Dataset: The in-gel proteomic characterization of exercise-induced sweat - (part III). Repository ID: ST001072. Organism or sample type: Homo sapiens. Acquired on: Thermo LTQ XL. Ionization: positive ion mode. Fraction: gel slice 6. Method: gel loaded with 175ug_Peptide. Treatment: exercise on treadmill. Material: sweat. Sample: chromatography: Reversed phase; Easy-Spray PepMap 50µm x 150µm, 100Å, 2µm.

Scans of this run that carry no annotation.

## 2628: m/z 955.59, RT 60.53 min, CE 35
mass/charge = 387.34; 452.21; 470.29; 537.21; 551.55; 555.39; 569.31; 668.46; 700.55; 771.61; 781.09; 842.66; 937.53; 938.69
Int. = 100; 20; 15; 10; 14; 10; 22; 17; 14; 12; 11; 9; 43; 27

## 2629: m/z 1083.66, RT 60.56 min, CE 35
mass/charge = 366.02; 387.20; 679.45; 697.50; 796.50; 842.56; 891.53; 1037.58; 1039.78; 1047.58; 1048.76; 1049.77; 1065.68; 1066.65
Int. = 1; 7; 2; 1; 1; 1; 2; 2; 2; 3; 3; 2; 62; 100

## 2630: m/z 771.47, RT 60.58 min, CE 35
mass/charge = 253.07; 370.30; 385.19; 387.33; 399.05; 484.28; 485.23; 502.37; 584.42; 669.37; 670.48; 752.53; 753.26; 754.33
Int. = 8; 8; 19; 100; 11; 15; 9; 11; 9; 78; 38; 7; 40; 36

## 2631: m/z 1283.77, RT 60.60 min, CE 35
mass/charge = 387.39; 566.18; 665.05; 670.35; 1153.65; 1168.50; 1169.62; 1200.79; 1238.96; 1239.75; 1254.66; 1255.90; 1264.70; 1265.88
Int. = 34; 14; 15; 14; 17; 19; 30; 16; 20; 100; 75; 29; 14; 31

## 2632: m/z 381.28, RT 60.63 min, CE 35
mass/charge = 223.30; 282.09; 283.19; 305.40; 335.64; 336.40; 337.49; 340.21; 351.59; 353.13; 361.08; 362.51; 363.37; 365.27
Int. = 8; 7; 7; 14; 13; 9; 9; 7; 14; 27; 16; 37; 100; 7

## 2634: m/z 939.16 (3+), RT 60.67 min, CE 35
mass/charge = 669.43; 765.42; 893.48; 1006.55; 1069.60; 1074.85; 1091.43; 1168.61; 1236.84; 1237.89; 1281.71; 1335.53; 1352.76; 1451.87
Int. = 62; 38; 44; 40; 49; 45; 41; 62; 100; 66; 47; 41; 54; 70

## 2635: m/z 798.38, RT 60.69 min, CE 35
mass/charge = 343.20; 456.24; 472.23; 571.45; 597.40; 651.34; 652.44; 669.37; 726.46; 753.52; 770.41; 779.91; 780.68; 781.48
Int. = 3; 2; 2; 3; 3; 2; 2; 100; 3; 3; 26; 4; 9; 10

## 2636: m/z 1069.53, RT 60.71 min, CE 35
mass/charge = 597.47; 669.41; 798.41; 940.54; 954.51; 980.47; 997.53; 998.62; 1023.66; 1024.93; 1025.57; 1041.59; 1051.54; 1052.60
Int. = 3; 32; 5; 4; 5; 9; 16; 15; 5; 9; 55; 100; 55; 12

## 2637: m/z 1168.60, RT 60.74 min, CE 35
mass/charge = 669.41; 798.43; 1025.52; 1041.45; 1051.54; 1068.94; 1069.58; 1096.71; 1123.37; 1124.60; 1140.63; 1149.98; 1150.65; 1151.55
Int. = 16; 3; 3; 4; 3; 5; 40; 2; 3; 3; 100; 2; 4; 5

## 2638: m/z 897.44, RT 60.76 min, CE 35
mass/charge = 343.27; 651.33; 669.39; 768.48; 770.50; 780.34; 781.35; 798.42; 852.54; 853.54; 869.54; 878.35; 879.50; 880.46
Int. = 2; 1; 35; 3; 2; 1; 1; 100; 1; 2; 32; 1; 4; 4

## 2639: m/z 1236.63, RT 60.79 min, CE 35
mass/charge = 636.48; 648.33; 747.36; 761.40; 860.31; 973.33; 991.50; 1006.67; 1072.60; 1090.56; 1108.20; 1217.65; 1218.55; 1219.69
Int. = 18; 16; 20; 44; 33; 16; 62; 42; 17; 100; 16; 16; 57; 16

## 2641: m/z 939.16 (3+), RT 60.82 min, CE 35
mass/charge = 585.05; 669.41; 765.36; 1006.59; 1074.45; 1090.92; 1168.58; 1170.95; 1236.67; 1237.79; 1281.73; 1335.92; 1352.72; 1451.82
Int. = 42; 39; 37; 38; 50; 39; 64; 36; 100; 57; 45; 34; 41; 52
